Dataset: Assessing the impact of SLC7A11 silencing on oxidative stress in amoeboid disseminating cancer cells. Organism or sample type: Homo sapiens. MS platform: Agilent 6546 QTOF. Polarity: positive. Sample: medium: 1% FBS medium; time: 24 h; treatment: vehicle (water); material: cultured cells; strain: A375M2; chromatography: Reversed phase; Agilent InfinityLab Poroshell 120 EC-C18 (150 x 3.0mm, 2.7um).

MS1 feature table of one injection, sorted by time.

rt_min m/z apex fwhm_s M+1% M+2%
12.94 1136.266 1.1e4 8 - -
12.94 1136.157 8.4e3 17 - -
12.96 196.915 7.2e3 10 - -
12.96 283.113 6.1e3 15 - -
12.97 385.143 3.0e4 6 21 -
12.99 1135.820 9.7e3 26 - -
12.99 1136.045 6.9e3 13 - -
12.99 1152.378 6.5e3 8 - -
12.99 1022.644 5.9e3 21 - -
13.01 1135.801 6.2e3 11 - -
13.02 581.168 1.0e4 7 - -
13.02 1136.257 6.1e3 24 - -
13.07 475.320 5.6e3 34 - -
13.21 147.079 1.1e4 5 - -
13.29 313.195 1.1e4 4 - -
13.29 346.256 1.0e4 4 - -
13.31 389.248 2.4e4 14 30 -
13.32 413.174 1.1e4 10 - -
13.34 180.062 6.0e3 122 - -
13.36 471.301 7.9e3 4 - -
13.36 353.349 6.5e3 26 - -
13.44 331.213 8.6e3 5 - -
13.47 338.155 1.4e4 5 - -
13.47 221.188 8.9e3 10 - -
13.52 367.129 8.5e3 5 - -
13.54 290.115 8.6e3 6 - -
13.54 272.104 6.3e3 4 - -
13.54 289.119 5.9e3 4 - -
13.59 306.178 1.6e4 6 - -
13.59 190.084 1.2e4 6 - -
13.59 315.175 1.1e4 10 - -
13.59 344.134 9.7e3 4 - -
13.64 218.888 6.4e3 202 - -
13.66 335.103 2.1e4 6 - -
13.66 114.036 1.9e4 5 - -
13.66 379.067 1.6e4 5 - -
13.66 198.051 1.1e4 5 - -
13.66 182.023 7.7e3 5 - -
13.66 307.108 7.2e3 5 - -
13.66 300.335 5.7e3 130 - -
